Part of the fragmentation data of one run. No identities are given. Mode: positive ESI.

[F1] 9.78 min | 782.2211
Ion m/z = 81.0313, 87.0449, 99.0805, 117.0895, 233.1729, 409.2647, 438.2926, 447.2973, 505.3391, 554.3735, 737.4958, 779.5139, 780.5569, 782.2246
RelativeIntensity = 181, 201, 170, 176, 215, 154, 196, 182, 198, 152, 222, 281, 176, 1000

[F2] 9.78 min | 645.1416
Ion m/z = 117.0910, 175.1316, 186.1234, 215.1443, 248.1682, 267.1768, 305.8708, 409.2674, 438.2902, 447.2935, 467.3116, 505.3340, 563.3746, 621.4076
RelativeIntensity = 1000, 486, 586, 504, 502, 555, 545, 541, 554, 817, 539, 578, 492, 501

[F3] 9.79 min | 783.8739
Ion m/z = 87.0426, 99.0816, 117.0900, 175.1334, 467.3082, 505.3334, 554.3699, 679.4594, 776.5472, 781.2042, 781.5445, 781.8908, 782.2251, 783.8765
RelativeIntensity = 54, 32, 52, 50, 41, 32, 31, 45, 33, 58, 37, 179, 210, 1000

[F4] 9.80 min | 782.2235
Ion m/z = 87.0435, 99.0814, 175.1316, 389.2483, 409.7743, 438.2899, 447.2994, 496.3297, 525.8588, 554.3750, 583.3970, 621.4146, 779.5406, 782.2199
RelativeIntensity = 420, 368, 318, 253, 227, 259, 394, 322, 266, 274, 255, 277, 294, 1000

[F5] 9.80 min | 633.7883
Ion m/z = 81.0315, 108.0863, 117.0898, 137.1040, 166.1291, 175.1331, 186.1278, 215.1470, 233.1712, 273.1908, 319.1891, 389.2508, 447.2867, 631.3979
RelativeIntensity = 314, 641, 1000, 528, 309, 430, 421, 392, 451, 321, 326, 380, 427, 617

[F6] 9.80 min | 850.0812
Ion m/z = 99.0805, 157.1240, 233.1739, 365.1418, 719.4907, 807.9979, 826.5857, 827.0728, 846.0679, 847.0964, 847.5971, 848.1028, 848.5743, 850.0791
RelativeIntensity = 68, 95, 61, 66, 54, 226, 84, 119, 57, 349, 240, 105, 66, 1000

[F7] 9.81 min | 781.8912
Ion m/z = 87.0436, 117.0898, 175.1318, 273.1832, 302.2087, 325.2199, 363.9142, 438.7939, 467.3076, 554.8782, 621.4218, 737.5037, 738.5167, 781.8861
RelativeIntensity = 255, 223, 222, 138, 142, 186, 139, 147, 154, 158, 196, 236, 177, 1000

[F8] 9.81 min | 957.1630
Ion m/z = 87.0436, 117.0887, 389.2540, 447.2932, 505.3392, 563.3759, 621.4155, 679.4607, 737.5031, 738.5055, 795.5383, 796.5521, 853.5919, 957.1648
RelativeIntensity = 766, 460, 485, 559, 531, 702, 674, 1000, 967, 548, 798, 482, 925, 863

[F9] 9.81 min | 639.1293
Ion m/z = 81.0312, 99.0795, 117.0913, 157.1021, 215.1442, 247.8273, 267.1752, 273.1900, 389.2437, 409.2654, 438.2870, 447.2899, 467.3136, 496.3312
RelativeIntensity = 761, 775, 971, 718, 608, 654, 804, 741, 576, 879, 1000, 683, 896, 637

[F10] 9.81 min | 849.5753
Ion m/z = 81.0316, 87.0407, 157.1210, 206.1414, 233.1766, 337.1033, 545.3523, 808.0025, 827.0674, 827.5829, 845.5872, 847.1039, 847.5848, 849.5761
RelativeIntensity = 71, 101, 81, 93, 88, 91, 67, 301, 83, 70, 161, 379, 230, 1000

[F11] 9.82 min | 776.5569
Ion m/z = 99.0804, 117.0899, 175.1315, 186.1269, 247.8292, 389.2598, 409.2698, 438.2856, 438.7904, 447.2894, 467.3146, 496.3310, 679.4610, 737.4988
RelativeIntensity = 486, 1000, 575, 627, 685, 462, 728, 777, 465, 648, 459, 596, 654, 535

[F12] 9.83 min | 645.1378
Ion m/z = 87.0433, 99.0809, 117.0903, 244.1662, 267.1752, 273.1870, 305.8702, 325.2194, 389.2548, 409.2645, 447.2929, 505.3343, 563.3763, 621.4251
RelativeIntensity = 540, 551, 923, 642, 838, 770, 549, 524, 953, 723, 832, 585, 915, 1000

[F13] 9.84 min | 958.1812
Ion m/z = 87.0436, 117.0904, 389.2542, 447.2964, 563.3773, 621.4158, 679.4588, 737.5024, 795.5494, 853.5848, 936.6415, 937.1405, 955.7021, 958.1847
RelativeIntensity = 138, 90, 88, 77, 106, 123, 107, 146, 96, 95, 117, 127, 84, 1000

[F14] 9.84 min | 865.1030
Ion m/z = 87.0431, 99.0781, 216.1678, 233.1788, 264.1832, 817.5643, 860.9190, 861.2676, 861.6487, 862.1202, 862.6191, 863.1326, 863.5709, 865.0997
RelativeIntensity = 56, 52, 64, 46, 53, 66, 102, 89, 60, 129, 160, 107, 209, 1000

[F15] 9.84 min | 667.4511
Ion m/z = 87.0450, 186.1255, 305.1792, 305.8703, 325.2040, 337.0980, 344.8948, 383.4002, 648.1058, 648.4451, 648.7886, 664.4567, 665.5664, 667.4594
RelativeIntensity = 192, 176, 136, 127, 113, 127, 132, 171, 139, 323, 166, 134, 152, 1000

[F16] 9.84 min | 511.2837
Ion m/z = 133.0893, 142.9377, 144.9356, 254.2540, 282.2812, 347.0155, 445.2597, 449.2138, 495.3387, 508.5769, 509.2673, 509.3147, 509.5858, 511.2813
RelativeIntensity = 86, 1000, 113, 141, 275, 81, 91, 83, 83, 232, 123, 184, 287, 134

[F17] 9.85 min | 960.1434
Ion m/z = 87.0432, 99.0819, 563.3790, 621.4191, 679.4602, 737.4995, 795.5476, 936.6378, 937.1370, 937.6392, 957.1619, 957.6645, 958.1863, 960.1420
RelativeIntensity = 94, 47, 70, 71, 74, 67, 53, 72, 81, 42, 267, 284, 544, 1000

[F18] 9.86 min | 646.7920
Ion m/z = 81.0305, 117.0902, 175.1326, 186.1248, 247.8288, 267.1741, 306.2057, 331.2147, 337.1034, 389.2572, 447.2917, 467.3110, 621.4239, 646.7906
RelativeIntensity = 245, 669, 236, 281, 227, 331, 334, 251, 1000, 353, 486, 228, 337, 354

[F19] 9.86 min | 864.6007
Ion m/z = 101.0978, 115.0728, 157.1199, 215.1647, 258.1813, 302.2090, 860.2491, 860.5822, 860.9120, 861.5595, 862.1166, 862.4327, 862.6129, 864.6010
RelativeIntensity = 53, 68, 56, 74, 55, 83, 90, 211, 215, 58, 114, 63, 160, 1000

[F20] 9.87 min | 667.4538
Ion m/z = 87.0453, 115.0732, 117.0907, 247.8303, 305.8716, 365.1353, 409.2628, 648.4415, 648.7666, 664.4722, 665.4250, 665.4860, 665.5703, 667.4578
RelativeIntensity = 61, 44, 108, 93, 76, 69, 63, 58, 48, 89, 46, 90, 49, 1000

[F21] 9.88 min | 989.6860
Ion m/z = 87.0465, 176.1358, 563.3684, 795.5554, 938.6648, 960.1530, 960.6721, 961.1704, 986.1968, 986.7028, 987.1989, 987.6420, 987.7097, 989.6880
RelativeIntensity = 35, 41, 52, 45, 38, 45, 50, 61, 92, 82, 119, 39, 217, 1000

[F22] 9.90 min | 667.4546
Ion m/z = 87.0440, 117.0911, 175.1343, 186.1235, 215.1414, 244.1642, 247.8279, 267.1736, 305.8695, 365.1378, 389.2496, 665.5743, 665.8029, 667.4576
RelativeIntensity = 30, 77, 37, 26, 40, 35, 36, 39, 38, 27, 30, 27, 82, 1000

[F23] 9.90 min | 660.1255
Ion m/z = 117.0922, 247.8318, 273.1825, 305.8654, 337.1037, 389.2489, 495.2702, 563.3775, 656.7805, 657.0922, 657.4380, 657.7726, 658.1120, 658.4506
RelativeIntensity = 497, 235, 228, 231, 241, 216, 296, 222, 247, 259, 1000, 981, 704, 426

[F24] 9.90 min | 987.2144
Ion m/z = 157.1187, 175.1337, 186.1234, 337.1008, 796.5494, 866.1400, 902.6000, 909.6179, 911.6212, 969.6860, 982.4001, 982.6522, 984.7451, 987.2109
RelativeIntensity = 152, 191, 171, 166, 152, 116, 122, 130, 122, 138, 138, 174, 224, 1000

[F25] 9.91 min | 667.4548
Ion m/z = 81.0306, 99.0813, 115.0747, 117.0906, 175.1317, 186.1216, 215.1472, 267.1798, 302.7144, 409.2675, 665.1299, 665.4567, 665.8061, 667.4561
RelativeIntensity = 31, 34, 53, 62, 71, 66, 63, 37, 32, 25, 29, 42, 83, 1000

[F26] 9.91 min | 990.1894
Ion m/z = 117.0907, 233.1743, 337.1074, 503.3232, 737.5043, 986.1801, 986.7051, 987.2178, 987.7224, 988.2269, 988.2955, 988.5779, 988.6790, 990.1899
RelativeIntensity = 40, 33, 36, 24, 47, 36, 37, 160, 141, 82, 27, 33, 325, 1000

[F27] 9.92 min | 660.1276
Ion m/z = 99.0824, 117.0892, 175.1340, 186.1228, 215.1489, 247.8323, 286.8569, 438.2873, 447.2959, 503.3254, 657.4423, 657.7712, 658.1083, 658.4451
RelativeIntensity = 203, 289, 243, 184, 213, 390, 196, 236, 224, 202, 892, 1000, 614, 230

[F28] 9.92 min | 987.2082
Ion m/z = 87.0451, 99.0822, 117.0908, 175.1339, 233.1729, 447.2976, 505.3282, 679.4477, 737.5026, 791.5173, 911.6243, 984.7295, 985.2334, 987.2087
RelativeIntensity = 198, 107, 243, 142, 127, 118, 103, 152, 215, 127, 198, 144, 148, 1000

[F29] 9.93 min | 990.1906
Ion m/z = 117.0875, 175.1341, 505.3318, 563.3830, 621.4204, 737.5054, 986.2103, 986.6984, 987.2126, 987.7126, 988.2158, 988.3826, 988.6879, 990.1894
RelativeIntensity = 27, 21, 32, 20, 22, 30, 22, 82, 140, 201, 100, 20, 348, 1000

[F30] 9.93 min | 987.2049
Ion m/z = 117.0908, 157.1220, 159.1386, 447.2906, 621.4144, 679.4688, 737.5038, 738.5117, 853.6187, 903.1217, 911.6360, 961.6606, 984.1944, 987.2075
RelativeIntensity = 222, 156, 133, 137, 279, 238, 216, 164, 137, 166, 150, 176, 158, 1000

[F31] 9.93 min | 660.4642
Ion m/z = 81.0304, 99.0798, 115.0743, 117.0914, 186.1234, 235.1572, 371.2426, 438.2942, 467.3086, 495.2725, 621.4164, 657.4376, 657.7766, 658.1105
RelativeIntensity = 208, 405, 288, 648, 240, 256, 301, 213, 421, 232, 261, 763, 904, 1000

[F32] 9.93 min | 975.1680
Ion m/z = 99.0791, 117.0900, 186.1237, 273.1895, 563.3914, 735.4814, 853.5900, 952.1600, 971.7080, 972.1938, 972.6931, 973.1926, 973.6590, 975.1648
RelativeIntensity = 64, 118, 62, 99, 70, 59, 89, 64, 64, 208, 217, 122, 126, 1000

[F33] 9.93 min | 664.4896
Ion m/z = 81.0303, 117.0914, 175.1365, 186.1243, 215.1474, 244.1669, 267.1768, 325.2137, 389.2474, 409.2712, 447.2903, 505.3302, 621.4109, 661.4575
RelativeIntensity = 852, 1000, 475, 597, 629, 647, 439, 454, 436, 472, 516, 656, 516, 451

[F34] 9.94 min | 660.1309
Ion m/z = 81.0313, 99.0814, 117.0900, 175.1335, 233.1723, 267.1789, 273.1867, 380.2454, 389.2469, 447.2962, 657.4406, 657.7754, 658.1078, 658.4469
RelativeIntensity = 304, 212, 288, 290, 321, 257, 310, 205, 232, 288, 765, 1000, 652, 245

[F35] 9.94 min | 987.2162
Ion m/z = 81.0300, 87.0438, 117.0931, 447.2967, 505.3328, 563.3839, 621.4132, 679.4692, 737.5056, 795.5383, 853.5903, 984.7102, 985.2274, 987.2127
RelativeIntensity = 109, 143, 179, 99, 121, 165, 143, 179, 158, 100, 124, 103, 97, 1000

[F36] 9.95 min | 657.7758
Ion m/z = 81.0310, 87.0439, 99.0798, 117.0909, 175.1340, 186.1196, 247.8276, 267.1792, 305.8661, 389.2543, 409.2643, 447.2959, 496.8395, 657.7737
RelativeIntensity = 196, 114, 208, 240, 148, 112, 172, 183, 130, 108, 152, 117, 117, 1000

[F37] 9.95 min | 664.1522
Ion m/z = 81.0293, 87.0440, 117.0906, 186.1220, 215.1407, 244.1669, 247.8293, 267.1783, 273.1826, 302.2092, 438.2979, 467.8115, 505.3362, 563.3772
RelativeIntensity = 488, 555, 1000, 515, 528, 693, 944, 579, 454, 561, 401, 407, 644, 517

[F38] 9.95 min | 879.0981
Ion m/z = 157.1214, 265.1872, 337.0991, 371.2378, 756.5287, 783.5516, 849.5926, 855.5909, 875.1304, 875.6763, 876.1135, 876.6205, 877.1248, 879.0980
RelativeIntensity = 90, 57, 50, 55, 55, 57, 51, 180, 62, 52, 219, 219, 151, 1000

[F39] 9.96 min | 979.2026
Ion m/z = 87.0458, 99.0800, 115.0747, 117.0913, 175.1333, 273.1820, 331.2301, 389.2559, 795.5454, 974.6603, 975.1007, 975.1710, 975.6745, 976.1742
RelativeIntensity = 207, 235, 135, 308, 197, 146, 159, 186, 172, 496, 140, 1000, 743, 378

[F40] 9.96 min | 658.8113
Ion m/z = 81.0306, 99.0817, 117.0903, 175.1323, 186.1246, 233.1713, 244.1683, 291.2219, 371.2428, 409.2664, 437.2857, 447.2928, 496.8334, 505.3356
RelativeIntensity = 512, 361, 836, 1000, 428, 338, 408, 361, 341, 499, 351, 713, 341, 371

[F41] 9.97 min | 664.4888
Ion m/z = 87.0442, 99.0815, 117.0908, 175.1356, 186.1244, 215.1460, 247.8312, 267.1788, 305.8729, 325.2207, 389.2518, 438.2878, 467.3103, 621.4134
RelativeIntensity = 447, 508, 1000, 582, 528, 489, 723, 599, 665, 547, 555, 583, 521, 584

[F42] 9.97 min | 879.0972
Ion m/z = 157.1220, 231.1109, 235.1616, 337.1068, 783.8636, 855.5784, 856.1071, 856.5925, 875.6097, 875.6709, 876.1060, 876.6168, 877.1224, 879.0990
RelativeIntensity = 118, 41, 53, 49, 59, 69, 52, 124, 54, 52, 200, 187, 87, 1000

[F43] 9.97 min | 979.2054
Ion m/z = 117.0904, 175.1315, 233.1783, 302.2131, 389.2513, 505.3383, 621.4128, 679.4517, 795.5567, 853.5732, 974.6625, 975.1611, 975.6668, 976.1641
RelativeIntensity = 365, 454, 166, 171, 169, 171, 166, 212, 197, 164, 622, 1000, 995, 483

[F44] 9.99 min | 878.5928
Ion m/z = 99.0783, 189.0636, 304.7848, 797.2091, 845.6193, 855.5994, 856.0553, 856.1014, 860.9084, 874.6121, 875.1060, 876.1168, 876.6178, 878.5951
RelativeIntensity = 33, 34, 44, 38, 37, 48, 36, 48, 39, 77, 55, 251, 220, 1000

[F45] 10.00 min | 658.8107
Ion m/z = 81.0312, 117.0907, 157.1244, 175.1321, 233.1779, 247.8273, 267.1751, 273.1916, 389.2521, 409.2646, 447.2945, 496.3323, 525.3458, 563.3760
RelativeIntensity = 533, 761, 408, 724, 469, 666, 554, 411, 661, 687, 1000, 743, 419, 504

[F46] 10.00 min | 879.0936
Ion m/z = 157.1216, 826.5759, 855.5813, 856.0845, 856.5867, 860.9090, 874.6036, 875.1100, 875.2432, 875.6008, 876.1230, 876.6185, 877.1300, 879.0926
RelativeIntensity = 72, 60, 79, 95, 97, 65, 62, 124, 71, 60, 251, 168, 164, 1000

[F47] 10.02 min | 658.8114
Ion m/z = 81.0308, 117.0894, 175.1330, 186.1234, 244.1662, 247.8330, 267.1797, 302.2054, 380.2454, 409.2657, 438.2887, 447.2927, 505.3349, 563.3779
RelativeIntensity = 762, 797, 667, 612, 696, 708, 808, 558, 799, 748, 908, 1000, 539, 691

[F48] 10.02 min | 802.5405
Ion m/z = 99.0822, 229.1378, 667.4626, 676.2682, 783.5579, 783.8802, 784.2286, 799.2327, 799.5762, 800.0300, 800.3171, 800.5518, 800.8917, 802.5364
RelativeIntensity = 108, 132, 122, 93, 102, 197, 115, 91, 152, 88, 84, 234, 115, 1000

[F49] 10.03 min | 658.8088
Ion m/z = 81.0311, 99.0805, 117.0908, 186.1236, 215.1414, 244.1655, 247.8321, 267.1786, 273.1874, 380.2462, 389.2512, 409.2694, 438.2891, 447.2907
RelativeIntensity = 540, 507, 633, 574, 490, 471, 1000, 641, 463, 470, 344, 448, 597, 530

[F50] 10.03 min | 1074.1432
Ion m/z = 365.1349, 563.3728, 922.6252, 988.6556, 989.1547, 989.6852, 990.0386, 990.0910, 990.1860, 990.6879, 991.1960, 991.6830, 1002.6442, 1051.5258
RelativeIntensity = 55, 69, 49, 256, 216, 946, 47, 62, 1000, 810, 424, 80, 53, 51

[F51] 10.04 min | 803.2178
Ion m/z = 81.0319, 87.0437, 735.4743, 783.5420, 783.8761, 784.2064, 784.5508, 800.5420, 800.8864, 801.1570, 801.2292, 801.5834, 801.6396, 803.2168
RelativeIntensity = 226, 239, 158, 262, 328, 211, 211, 422, 374, 191, 489, 287, 216, 1000

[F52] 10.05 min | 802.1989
Ion m/z = 87.0444, 117.0906, 203.1228, 251.1892, 337.1064, 417.2530, 611.4109, 691.0164, 783.5425, 783.8776, 784.2045, 798.9025, 800.0342, 800.5607
RelativeIntensity = 474, 326, 279, 312, 316, 321, 316, 302, 302, 554, 549, 437, 446, 1000

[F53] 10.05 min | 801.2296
Ion m/z = 99.0794, 157.1007, 215.1645, 287.1839, 409.2874, 475.2968, 524.3420, 686.7904, 783.8732, 784.2202, 799.5339, 799.5904, 799.6126, 801.2195
RelativeIntensity = 380, 380, 380, 327, 294, 333, 320, 347, 487, 307, 347, 300, 387, 1000

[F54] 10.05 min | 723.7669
Ion m/z = 175.1352, 337.1011, 495.2604, 603.4103, 667.4595, 667.7886, 668.1279, 668.4628, 668.8038, 685.4336, 686.4385, 720.4711, 720.6088, 721.5102
RelativeIntensity = 139, 143, 128, 122, 850, 1000, 955, 143, 159, 650, 309, 148, 161, 170

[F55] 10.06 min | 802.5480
Ion m/z = 87.0453, 117.0920, 568.3732, 783.5377, 783.8683, 784.2148, 784.5472, 799.2308, 799.6334, 800.0450, 800.5556, 800.8863, 801.0445, 802.5464
RelativeIntensity = 303, 121, 111, 181, 228, 192, 137, 119, 104, 166, 310, 450, 99, 1000

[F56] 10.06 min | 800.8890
Ion m/z = 81.0303, 87.0459, 99.0817, 139.0783, 175.1328, 276.8404, 324.8942, 380.2534, 538.8662, 783.5339, 783.8776, 798.9393, 799.2355, 800.8809
RelativeIntensity = 218, 953, 370, 204, 559, 199, 190, 213, 228, 237, 393, 284, 460, 1000

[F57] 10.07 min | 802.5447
Ion m/z = 87.0447, 255.1600, 359.2046, 621.4129, 763.4701, 783.5248, 783.5524, 783.8745, 784.2126, 798.8940, 800.0443, 800.5619, 800.8943, 802.5482
RelativeIntensity = 163, 81, 97, 101, 78, 146, 175, 304, 190, 95, 90, 413, 311, 1000

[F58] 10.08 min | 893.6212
Ion m/z = 115.0845, 158.1352, 230.1462, 305.8683, 311.2098, 447.3132, 475.3069, 687.4576, 783.5507, 889.6740, 891.1528, 891.6489, 891.7146, 893.6140
RelativeIntensity = 62, 60, 60, 66, 62, 62, 83, 62, 85, 85, 169, 235, 76, 1000

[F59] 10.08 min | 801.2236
Ion m/z = 87.0445, 117.0928, 200.1274, 262.1808, 399.2308, 417.2332, 525.2298, 649.4005, 771.5220, 784.2073, 798.5253, 798.8788, 799.5814, 801.2336
RelativeIntensity = 1000, 227, 217, 208, 256, 319, 246, 208, 439, 227, 246, 222, 391, 715

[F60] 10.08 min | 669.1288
Ion m/z = 99.0808, 247.8305, 305.8734, 389.2509, 409.2682, 447.2925, 467.3088, 563.3799, 621.4180, 666.1371, 666.7763, 667.1088, 667.4572, 669.1287
RelativeIntensity = 26, 19, 18, 19, 24, 33, 23, 25, 21, 24, 63, 61, 1000, 25

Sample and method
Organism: Homo sapiens
Instrument: maXis
Study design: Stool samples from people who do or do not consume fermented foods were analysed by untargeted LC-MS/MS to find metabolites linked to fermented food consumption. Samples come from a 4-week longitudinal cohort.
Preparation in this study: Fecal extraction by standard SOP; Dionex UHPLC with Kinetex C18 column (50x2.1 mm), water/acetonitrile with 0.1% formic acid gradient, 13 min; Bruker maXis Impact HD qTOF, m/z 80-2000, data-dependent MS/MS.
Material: feces
Title: Danone fermentation study
Accession: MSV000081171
